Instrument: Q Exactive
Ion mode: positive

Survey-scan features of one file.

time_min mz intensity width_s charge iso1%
7.47 262.092 2.2e6 16 1 11
7.47 454.177 1.4e6 13 1 13
7.47 444.149 1.4e6 12 1 20
7.47 321.129 9.9e5 19 1 14
7.50 263.076 9.8e6 22 1 12
7.50 189.087 2.8e6 15 1 7
7.50 399.145 6.8e5 18 - -
7.52 217.082 1.3e6 18 1 9
7.52 389.118 6.0e5 18 1 22
7.55 245.065 2.4e6 19 1 11
7.55 285.057 6.3e5 21 1 13
7.57 382.134 6.5e5 19 1 15
7.60 120.066 3.0e6 13 - -
7.62 89.034 3.6e6 7 1 2
7.62 206.102 1.9e6 16 1 9
7.65 162.112 8.7e6 13 1 7
7.65 221.113 3.7e6 18 1 9
7.67 225.071 5.0e6 21 1 6
7.67 230.027 4.9e6 21 1 7
7.67 120.066 3.2e6 18 - -
7.67 246.001 6.0e5 24 1 9
7.70 190.035 3.3e6 24 1 6
7.70 146.118 2.0e6 13 1 7
7.70 208.045 2.0e6 22 1 6
7.70 327.103 1.1e6 21 1 12
7.77 261.082 8.3e5 12 1 7
7.80 122.084 2.9e6 13 - -
7.82 155.045 1.1e7 15 1 7
7.85 288.118 6.0e6 12 1 12
7.85 173.056 4.0e6 18 1 6
7.85 195.038 3.9e6 16 1 6
7.85 367.085 1.5e6 12 1 12
7.85 294.132 7.4e5 13 1 7
7.87 292.113 2.5e6 16 1 10
7.87 378.113 6.9e5 19 1 19
7.90 231.109 1.5e6 15 1 8
7.90 218.113 6.3e5 13 1 11
7.92 122.084 3.6e6 10 - -
7.92 274.103 2.0e6 16 1 10
7.92 201.087 6.4e5 12 1 8
7.95 207.061 8.2e5 16 1 7
8.05 250.105 3.2e6 12 1 9
8.05 173.092 1.1e6 16 1 7
8.07 166.053 2.2e7 12 1 5
8.07 172.067 2.1e7 13 - -
8.07 154.044 1.5e6 13 - -
8.07 149.027 1.3e6 12 1 7
8.07 171.064 9.7e5 12 - -
8.07 174.063 9.3e5 13 - -
8.20 203.066 5.9e6 12 1 8
8.20 185.056 1.4e6 13 1 7
8.20 247.128 1.2e6 13 1 11
8.25 354.102 3.0e6 16 1 14
8.27 296.097 6.0e5 19 - -
8.29 204.087 1.5e6 13 1 8
8.29 143.045 7.2e5 32 - -
8.32 247.057 1.3e7 10 1 7
8.32 269.039 1.1e6 13 1 8
8.32 203.103 6.6e5 25 - -
8.32 173.021 6.3e5 10 - -
8.34 298.093 8.0e6 13 1 9
8.34 171.113 2.3e6 35 1 10
8.34 257.076 2.3e6 19 1 11
8.34 297.097 1.9e6 13 - -
8.34 314.053 1.4e6 10 1 9
8.34 144.029 7.5e5 28 - -
8.34 275.087 6.6e5 19 - -
8.39 472.110 6.7e5 15 1 18
8.42 219.097 4.4e6 16 1 8
8.42 303.049 2.0e6 21 1 9
8.42 252.144 7.2e5 13 - -
8.44 293.097 2.1e6 15 1 14
8.47 104.107 1.1e7 9 1 9
8.47 214.032 1.3e6 19 1 7
8.47 495.139 8.8e5 18 - -
8.49 192.050 1.6e7 21 1 6
8.49 104.071 1.6e6 40 - -
8.49 195.061 9.8e5 26 - -
8.49 234.077 9.0e5 40 1 8
8.49 277.128 7.4e5 15 1 12
8.49 250.092 6.9e5 35 1 12
8.49 166.071 6.7e5 21 - -
8.49 160.024 6.6e5 26 - -
8.51 212.095 4.7e7 28 1 7
8.51 232.042 4.4e6 10 1 7
8.51 210.061 3.0e6 10 1 5
8.51 209.077 2.4e6 12 1 10
8.51 208.045 2.1e6 28 1 7
8.51 176.055 1.4e6 10 - -
8.51 89.034 1.4e6 25 - -
8.51 291.051 1.3e6 9 1 11
8.51 156.029 1.0e6 22 - -
8.51 245.065 1.0e6 13 - -
8.51 148.060 7.6e5 23 - -
8.51 313.033 7.3e5 10 - -
8.54 247.092 1.6e7 12 1 9
8.54 174.040 1.2e7 12 1 7
8.54 191.066 2.5e6 13 1 7
8.54 308.078 1.3e6 9 - -
8.54 146.045 8.1e5 12 - -
8.56 102.055 6.1e6 12 1 5
8.56 713.065 4.4e6 13 1 7
8.56 711.068 3.8e6 10 1 8
8.56 709.071 2.1e6 10 1 8
8.56 717.059 2.0e6 10 - -
8.56 338.049 1.7e6 12 - -
8.56 340.046 1.3e6 12 - -
8.56 336.052 1.0e6 10 - -
8.56 719.056 9.2e5 10 - -
8.56 446.053 9.1e5 12 - -
8.56 444.056 8.5e5 12 - -
8.56 147.029 7.7e5 10 - -
8.56 448.050 6.0e5 12 - -
8.56 342.044 6.0e5 12 - -
8.59 120.066 4.2e7 10 1 5
8.59 104.107 1.7e7 13 - -
8.59 125.076 1.4e7 10 - -
8.59 74.060 3.1e6 10 1 4
8.59 107.065 1.5e6 10 - -
8.59 265.066 1.5e6 9 1 9
8.59 78.067 1.3e6 10 - -
8.59 248.040 1.2e6 9 - -
8.59 499.056 7.1e5 10 - -
8.59 249.108 6.0e5 18 - -
8.61 165.088 3.9e7 13 - -
8.61 156.077 3.3e7 10 1 7
8.61 86.060 3.0e6 6 1 3
8.61 118.079 2.7e6 7 - -
8.61 265.111 1.8e6 25 1 12
8.61 164.085 1.7e6 12 - -
8.61 110.071 1.1e6 12 - -
8.61 218.113 9.0e5 16 1 12
8.61 270.148 8.8e5 16 1 9
8.61 88.112 8.0e5 13 - -
8.61 310.124 6.7e5 12 - -
8.64 132.066 1.5e8 15 1 0
8.64 203.066 1.3e7 19 1 7
8.64 133.069 8.9e6 15 1 2
8.64 185.056 1.7e6 19 1 7
8.64 114.055 8.6e5 16 - -
8.66 322.124 8.1e5 15 1 14
8.66 304.113 6.1e5 10 - -
8.69 130.063 6.9e5 6 - -
8.71 132.076 4.7e6 13 1 4
8.71 90.055 1.2e6 6 - -
8.71 225.048 7.9e5 16 - -
8.73 94.062 1.1e6 7 - -
8.78 258.110 1.7e8 18 1 9
8.81 441.162 2.6e7 15 1 20
8.81 130.063 1.4e6 12 - -
8.81 280.091 1.4e6 18 1 10
8.81 251.124 1.1e6 13 1 10
8.81 125.000 8.9e5 18 - -
8.81 129.066 8.3e5 15 - -
8.81 184.073 6.2e5 26 - -
8.83 94.062 2.4e6 9 - -
8.83 90.055 2.3e6 12 1 3
8.86 120.066 2.4e6 13 - -
8.91 380.111 7.1e5 12 1 19
8.93 84.044 1.1e6 4 - -
8.93 666.132 1.1e6 15 1 26
8.96 104.107 1.6e6 9 - -
8.96 131.118 1.2e6 6 - -
8.96 147.076 1.1e6 4 - -
8.98 102.068 1.1e6 6 - -
9.03 146.092 1.7e6 13 - -
9.06 148.073 1.9e8 7 - -
9.06 131.118 3.0e6 6 - -
9.10 84.044 1.2e7 7 - -
9.10 348.070 9.2e5 19 - -
9.10 295.139 7.0e5 12 - -
9.13 170.055 3.1e6 12 - -
9.15 148.073 4.5e8 6 1 6
9.15 171.076 1.4e7 10 1 8
9.15 131.118 5.0e6 26 1 8
9.15 130.054 2.4e6 12 1 8
9.15 130.010 1.5e6 9 - -
9.15 114.091 9.7e5 25 - -
9.15 130.041 6.1e5 13 - -
9.18 147.077 1.1e7 16 1 13
9.18 664.115 7.3e6 15 1 26
9.18 102.068 6.6e6 7 1 5
9.18 133.060 3.2e6 9 - -
9.20 130.050 3.8e8 20 1 5
9.20 131.047 8.4e7 19 1 5
9.20 148.069 3.0e6 16 - -
9.20 508.123 6.2e5 13 - -
9.23 84.044 1.8e7 13 1 4
9.23 148.065 1.1e6 16 - -
9.25 130.046 2.9e6 7 - -
9.25 130.055 2.5e6 20 - -
9.25 130.011 1.5e6 17 - -
9.25 130.088 9.8e5 17 - -
9.25 131.042 6.4e5 17 - -
9.27 87.055 2.9e6 6 - -
9.27 148.120 1.5e6 19 - -
9.32 493.110 1.8e6 13 1 20
9.35 133.061 8.0e7 9 1 0
9.35 87.055 4.9e6 13 1 3
9.35 116.034 3.2e6 15 1 4
9.37 233.076 6.3e6 15 1 8
9.37 134.058 1.8e6 16 - -
9.37 379.086 6.1e5 17 - -
9.40 104.070 5.4e6 9 1 7
9.40 134.064 3.8e6 10 1 16
9.40 87.044 8.1e5 13 - -
9.40 74.023 7.8e5 15 - -
9.42 177.039 1.3e7 15 1 7
9.42 423.110 4.8e6 13 1 17
9.42 141.018 2.4e6 16 1 7
9.42 360.060 2.4e6 13 - -
9.42 194.066 1.9e6 16 1 6
9.42 192.050 1.2e6 16 1 8
9.42 95.013 1.0e6 15 - -
9.42 203.066 9.6e5 19 - -
9.42 255.016 9.3e5 16 - -
9.42 368.081 7.1e5 16 1 15
9.44 361.056 9.0e6 16 1 14
9.44 378.083 4.3e6 17 - -
9.44 191.066 2.1e6 13 1 6
9.44 129.018 1.7e6 15 - -
9.44 377.087 1.1e6 17 - -
9.44 237.006 1.0e6 15 - -
9.44 86.060 8.1e5 17 - -
9.44 174.040 7.7e5 16 - -
9.44 293.097 7.3e5 19 1 13
9.44 333.085 7.1e5 16 - -
9.44 743.089 6.3e5 13 1 34
9.49 383.038 7.5e6 13 1 13
9.49 76.039 4.7e6 9 - -
9.49 199.021 2.7e6 12 1 7
9.49 102.055 2.0e6 13 - -
9.49 382.042 1.8e6 13 - -
9.49 224.076 1.1e6 9 - -
9.49 276.998 9.7e5 13 - -
9.49 213.048 8.5e5 13 - -
9.49 399.012 7.9e5 13 1 15
9.49 88.112 6.8e5 15 - -
9.49 551.073 6.6e5 16 1 33
9.52 88.039 1.8e6 9 1 3
9.52 190.071 8.4e5 10 - -
9.52 79.043 6.6e5 9 - -
9.52 436.088 6.4e5 6 1 30
9.54 106.050 2.7e7 6 1 3
9.54 308.090 9.8e6 9 1 10
9.54 110.057 4.1e6 7 - -
9.54 216.063 2.8e6 13 - -
9.54 162.076 1.1e6 10 - -
9.54 466.099 9.6e5 7 - -
9.57 508.110 1.5e6 7 1 17
9.57 83.060 6.2e5 50 - -
9.59 399.144 6.7e6 13 1 16
9.59 338.119 6.0e5 10 - -
9.61 118.086 2.1e6 28 - -
9.61 148.065 1.6e6 13 - -
9.61 252.107 8.7e5 12 - -
9.61 136.064 8.4e5 16 - -
9.61 368.090 6.0e5 7 - -
9.64 206.055 3.7e6 29 - -
9.64 154.074 3.4e6 18 - -
9.64 184.063 2.6e6 21 - -
9.64 125.000 1.9e6 6 - -
9.66 148.060 2.4e8 18 1 6
9.66 102.055 1.1e7 12 1 5
9.66 149.058 2.5e6 18 1 7
9.66 131.034 1.4e6 18 - -
9.66 85.048 6.5e5 18 - -
9.69 125.000 3.6e6 15 - -
9.69 184.006 2.2e6 7 - -
9.69 184.060 1.5e6 16 - -
9.69 98.984 1.4e6 7 - -
9.69 86.096 9.7e5 13 - -
9.74 184.073 7.6e8 18 1 5
9.74 185.071 2.4e6 18 - -
9.76 102.055 9.1e6 12 - -
9.76 550.205 1.7e6 13 - -
9.76 98.984 1.4e6 9 - -
9.79 367.139 6.9e7 18 1 11
9.79 242.126 1.2e6 15 - -
9.81 262.050 6.8e6 50 1 4
9.81 184.139 2.5e6 18 1 5
9.81 389.121 1.8e6 21 1 11
9.81 104.107 1.1e6 35 - -
9.81 161.129 6.5e5 21 - -
9.81 222.029 6.4e5 28 - -
9.83 102.055 5.9e6 6 - -
9.83 427.105 1.1e6 18 1 24
9.86 131.053 3.8e6 13 - -
9.86 184.006 1.3e6 13 1 6
9.93 134.045 5.2e6 13 1 5
9.93 263.087 1.2e6 18 1 12
9.93 395.160 7.9e5 29 - -
9.93 139.055 7.4e5 13 - -
9.96 131.047 1.9e6 19 1 6
10.03 173.021 8.6e5 13 - -
10.06 118.086 2.1e6 16 - -
10.11 166.071 1.2e7 18 1 6
10.13 428.036 2.5e6 18 1 12
10.13 310.113 7.6e5 13 1 12
10.15 250.092 2.5e6 13 1 10
10.15 131.047 1.7e6 22 - -
10.20 247.092 7.6e5 15 1 11
10.23 245.113 1.3e6 15 1 12
10.28 609.086 2.5e6 15 1 58
10.28 608.089 1.9e6 16 - -
10.28 205.083 1.0e6 16 1 10
10.30 204.086 1.3e6 15 1 6
10.30 191.066 1.1e6 18 1 8
10.33 148.073 3.6e6 6 - -
10.35 293.097 7.0e6 13 1 10
10.35 265.103 6.4e5 88 - -
10.43 249.045 3.3e6 15 - -
10.43 275.087 8.2e5 14 1 11
10.45 84.044 9.7e5 35 - -
10.45 131.053 7.6e5 29 - -
10.48 231.097 1.2e6 15 1 10
10.68 263.123 1.1e7 12 1 11
10.68 148.073 2.9e6 15 - -
10.68 131.047 7.9e5 11 - -
10.70 118.086 2.2e6 45 - -
10.70 165.088 1.5e6 29 - -
10.73 223.075 9.8e5 11 1 17
10.78 203.053 1.7e6 11 1 6
10.78 156.077 1.1e6 30 1 8
10.78 244.079 7.7e5 11 1 13
11.03 136.062 2.3e6 7 - -
11.03 529.971 2.2e6 16 1 25
11.03 570.998 2.1e6 15 1 28
11.06 508.003 1.7e7 18 1 12
11.06 212.095 9.8e6 57 1 7
11.10 617.947 6.9e5 24 - -
11.13 136.062 3.4e6 19 1 6
11.13 148.061 3.0e6 37 - -
11.13 737.993 1.4e6 15 1 32
11.13 210.061 6.3e5 12 1 7
11.18 618.072 6.3e5 28 - -
11.18 618.197 5.9e5 21 - -
11.20 291.129 1.3e6 13 1 12
11.20 585.086 1.2e6 13 1 20
11.20 406.006 1.0e6 16 1 10
11.20 584.088 7.8e5 13 - -
11.20 405.009 6.9e5 16 - -
11.23 226.056 6.9e6 19 1 6
11.28 442.063 9.4e5 37 1 15
11.35 231.011 2.9e6 45 1 7
11.40 134.045 5.2e6 13 1 5
11.40 178.048 4.4e6 13 1 6
11.40 177.051 2.9e6 13 1 5
11.40 160.037 6.2e5 12 - -
11.43 200.030 1.5e6 13 1 6
11.45 427.094 1.1e6 13 1 15
11.45 199.033 9.6e5 13 - -
11.48 242.642 1.2e6 16 2 24
11.48 375.114 6.0e5 13 1 11
11.50 709.790 9.8e5 41 1 20
11.50 710.362 7.5e5 33 - -
11.52 305.097 7.1e6 13 1 12
11.52 277.103 3.8e6 13 1 12
11.52 343.053 6.3e5 13 1 12
11.55 327.079 3.4e6 13 1 11
11.55 709.933 1.4e6 29 - -
11.57 710.076 1.3e6 29 1 4
11.57 710.219 1.1e6 39 - -
11.57 828.088 6.1e5 42 2 70
11.75 293.102 9.1e5 17 1 8
11.78 340.080 4.0e6 11 1 11
11.93 635.141 1.3e6 15 1 25
11.95 613.158 2.0e7 14 1 27
11.95 619.165 1.6e6 14 1 21
11.98 188.176 1.6e6 27 1 10
11.98 307.083 1.0e6 11 2 25
11.98 262.050 9.6e5 24 1 3
11.98 157.170 5.9e5 113 1 9
12.16 502.999 2.2e6 20 1 11
12.16 485.973 1.9e6 18 1 11
12.16 502.002 1.2e6 18 - -
12.18 484.975 1.1e6 17 - -
12.21 338.065 7.6e5 14 1 11
12.21 341.069 6.2e5 14 1 8
12.26 364.098 6.3e5 14 1 12
12.49 485.986 8.5e5 18 1 12
12.49 483.992 7.9e5 20 - -
12.49 484.989 7.2e5 18 - -
12.88 161.129 6.8e5 22 1 8
12.98 306.075 4.2e6 16 1 11
13.16 526.989 1.1e6 22 1 11
13.16 523.998 9.8e5 22 1 13
13.60 137.104 2.0e6 20 - -
13.60 130.086 1.2e6 20 1 6
13.60 147.113 1.1e6 20 1 6
13.63 155.127 4.9e6 22 - -
13.89 344.058 5.5e6 12 1 12
13.89 360.032 7.6e5 12 1 13
13.91 322.076 1.1e7 15 1 13
13.91 665.128 1.3e6 9 1 26
13.91 304.066 9.2e5 15 1 12
14.06 175.119 7.2e7 26 1 7
14.06 118.086 2.3e6 256 - -
14.06 176.116 9.9e5 28 1 7
14.09 185.127 2.0e7 29 - -
